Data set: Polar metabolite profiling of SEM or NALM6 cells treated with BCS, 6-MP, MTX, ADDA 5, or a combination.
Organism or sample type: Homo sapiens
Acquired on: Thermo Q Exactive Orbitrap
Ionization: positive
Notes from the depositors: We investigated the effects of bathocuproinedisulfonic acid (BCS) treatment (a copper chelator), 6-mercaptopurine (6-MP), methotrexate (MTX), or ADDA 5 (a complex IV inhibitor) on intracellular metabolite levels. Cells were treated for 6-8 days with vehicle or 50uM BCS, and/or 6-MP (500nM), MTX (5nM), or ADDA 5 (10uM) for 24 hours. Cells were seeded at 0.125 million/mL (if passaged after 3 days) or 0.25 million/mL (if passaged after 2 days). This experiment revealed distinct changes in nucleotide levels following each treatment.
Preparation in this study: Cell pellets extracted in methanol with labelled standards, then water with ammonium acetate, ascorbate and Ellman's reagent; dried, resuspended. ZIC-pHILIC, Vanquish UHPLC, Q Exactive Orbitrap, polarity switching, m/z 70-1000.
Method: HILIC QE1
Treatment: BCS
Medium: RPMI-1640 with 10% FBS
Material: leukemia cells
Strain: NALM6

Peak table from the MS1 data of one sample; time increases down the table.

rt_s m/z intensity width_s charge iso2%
511 193.053 1.8e5 18 - -
511 247.140 1.7e5 11 - -
511 449.104 1.7e5 60 - -
511 428.093 1.7e5 14 - -
511 128.070 1.5e5 18 - -
511 188.055 1.5e5 27 - -
511 283.078 1.3e5 29 - -
513 139.055 7.1e5 16 - -
514 505.107 6.5e5 18 - -
514 262.092 3.0e5 30 - -
514 309.079 2.6e5 13 - -
514 237.108 2.5e5 19 - -
514 145.049 2.1e5 19 - -
514 294.115 2.0e5 76 - -
514 442.037 1.3e5 11 - -
514 152.016 1.3e5 56 - -
514 158.165 1.2e5 43 - -
514 553.998 1.1e5 29 - -
514 445.177 1.1e5 40 - -
514 92.046 1.1e5 10 - -
514 194.044 1.1e5 22 - -
514 419.113 9.9e4 11 - -
516 475.094 5.6e5 16 1 -
516 376.026 3.7e5 14 - -
516 543.025 3.2e5 21 - -
516 340.079 3.1e5 16 - -
516 530.054 3.0e5 16 - -
516 292.113 2.9e5 32 - -
516 324.085 2.7e5 18 - -
516 356.075 2.6e5 16 - -
516 491.089 2.0e5 19 - -
516 272.999 1.8e5 13 - -
516 328.123 1.8e5 18 - -
516 152.034 1.7e5 60 - -
516 115.039 1.6e5 21 - -
516 311.050 1.6e5 19 - -
516 177.032 1.5e5 13 - -
516 126.266 1.3e5 10 - -
516 311.094 1.3e5 14 - -
516 352.320 1.3e5 63 - -
516 304.102 1.2e5 10 - -
516 145.060 1.1e5 34 - -
516 179.081 9.2e4 26 - -
516 141.138 8.7e4 21 - -
517 981.142 4.0e5 11 1 -
517 463.118 2.9e5 18 - -
517 336.139 2.9e5 13 - -
517 193.060 2.1e5 152 - -
517 205.191 1.7e5 68 - -
517 722.508 1.3e5 51 - -
517 584.144 1.3e5 16 - -
517 199.144 9.9e4 19 - -
517 174.127 9.8e4 32 - -
519 505.099 4.8e5 16 - -
519 250.998 4.6e5 14 - -
519 184.086 3.3e5 37 - -
519 147.055 1.6e5 100 - -
519 167.154 1.5e5 43 - -
519 184.086 1.4e5 8 - -
519 408.113 1.1e5 23 - -
521 214.071 8.5e5 27 1 -
521 415.080 8.0e5 23 1 -
521 198.076 6.3e5 29 - -
521 499.062 6.3e5 23 1 -
521 397.069 6.2e5 13 1 -
521 234.097 4.8e5 21 - -
521 433.091 4.8e5 16 - -
521 413.064 4.7e5 13 - -
521 437.092 4.2e5 14 - -
521 760.584 4.2e5 21 - -
521 431.075 3.6e5 19 - -
521 454.119 3.4e5 19 - -
521 312.114 3.3e5 98 - -
521 279.082 3.0e5 13 - -
521 154.050 2.9e5 40 - -
521 379.059 2.9e5 11 - -
521 126.055 2.8e5 34 - -
521 378.068 2.5e5 14 - -
521 438.220 2.4e5 22 - -
521 421.108 2.3e5 14 - -
521 529.045 2.3e5 19 - -
521 155.010 2.3e5 10 - -
521 213.098 2.0e5 64 - -
521 788.614 1.9e5 59 - -
521 190.047 1.8e5 10 - -
521 953.152 1.8e5 11 - -
521 176.961 1.8e5 13 - -
521 441.059 1.7e5 14 - -
521 152.070 1.3e5 32 - -
521 129.066 1.2e5 34 - -
521 378.169 1.2e5 31 - -
521 511.071 1.2e5 11 - -
521 663.452 1.2e5 6 - -
521 351.043 1.1e5 21 - -
521 181.097 1.1e5 26 - -
521 292.102 1.0e5 11 - -
521 118.065 8.3e4 21 - -
522 367.016 3.0e5 8 - -
522 448.047 2.5e5 8 - -
522 489.073 1.9e5 16 - -
522 388.997 1.7e5 10 - -
522 315.080 1.7e5 23 - -
522 488.066 1.7e5 21 - -
522 361.087 1.5e5 16 - -
522 493.075 1.4e5 23 - -
522 285.070 1.2e5 22 - -
522 671.076 1.2e5 11 - -
522 323.079 1.2e5 22 - -
522 161.071 1.1e5 11 - -
522 237.163 9.7e4 19 - -
522 209.055 9.5e4 24 - -
524 312.092 1.0e5 21 - -
529 275.134 2.1e5 10 - -
529 321.045 1.3e5 14 - -
529 434.093 1.3e5 21 - -
529 522.251 1.2e5 34 - -
529 428.384 1.1e5 18 - -
529 135.080 1.1e5 23 - -
530 273.119 6.1e5 13 - -
530 205.082 5.7e5 24 - -
530 489.114 4.9e5 15 - -
530 113.107 4.8e5 146 - -
530 339.070 4.1e5 11 - -
530 195.122 2.9e5 55 - -
530 602.156 2.3e5 16 - -
530 119.089 2.1e5 81 - -
530 506.256 2.1e5 26 - -
530 321.054 1.9e5 11 - -
530 350.015 1.7e5 8 - -
530 216.985 1.5e5 26 - -
530 378.150 1.5e5 19 - -
530 203.102 1.5e5 37 - -
530 316.062 1.4e5 10 - -
530 184.007 1.3e5 40 - -
530 277.055 1.2e5 8 - -
530 144.138 1.1e5 97 - -
530 187.023 1.1e5 24 - -
530 270.044 1.1e5 11 - -
530 95.060 1.0e5 11 - -
530 224.055 9.8e4 6 - -
530 210.196 9.3e4 19 - -
530 311.108 7.4e4 10 - -
532 302.086 4.1e5 18 - -
532 391.134 3.9e5 24 - -
532 258.037 2.8e5 15 - -
532 424.108 9.8e4 13 - -
532 420.318 6.8e4 11 - -
534 166.078 5.4e5 11 - -
534 124.082 4.8e5 18 - -
534 460.203 4.8e5 58 - -
534 518.256 4.3e5 19 1 -
534 461.357 1.9e5 47 - -
534 386.162 1.9e5 102 - -
534 239.138 1.6e5 90 - -
534 182.165 1.5e5 161 - -
534 202.180 1.4e5 47 - -
534 218.113 1.2e5 19 - -
534 164.067 1.0e5 27 - -
534 312.126 1.0e5 16 - -
534 410.374 9.5e4 18 - -
534 154.061 7.5e4 16 - -
534 169.060 7.4e4 15 - -
535 111.091 7.9e5 35 - -
535 141.066 7.2e5 42 - -
535 212.043 4.3e5 15 - -
535 277.150 3.7e5 15 - -
535 450.018 3.2e5 23 - -
535 248.124 3.0e5 34 - -
535 337.040 2.9e5 13 - -
535 435.219 2.7e5 42 - -
535 281.139 2.6e5 100 - -
535 166.056 2.0e5 19 - -
535 480.122 1.5e5 11 - -
535 789.617 1.2e5 21 - -
535 208.081 1.2e5 47 - -
535 124.039 1.1e5 35 - -
535 229.199 1.1e5 6 - -
535 390.102 1.1e5 13 - -
535 307.113 1.0e5 23 - -
535 234.148 1.0e5 35 - -
535 137.065 9.7e4 21 - -
537 139.123 7.6e5 198 - -
537 260.053 6.7e5 14 - -
537 256.093 4.4e5 26 - -
537 72.044 2.2e5 23 - -
537 384.093 2.1e5 29 - -
537 366.084 2.0e5 32 - -
537 188.103 1.4e5 21 - -
537 306.129 1.2e5 15 - -
537 141.138 8.8e4 11 - -
538 167.068 6.3e5 23 - -
538 74.023 1.5e5 27 - -
538 452.246 1.2e5 16 - -
538 90.091 9.0e4 19 - -
540 166.059 2.6e5 16 - -
540 255.008 1.5e5 27 - -
542 351.103 4.0e5 32 - -
542 380.167 3.7e5 47 - -
542 276.119 3.3e5 24 - -
542 233.084 2.8e5 34 - -
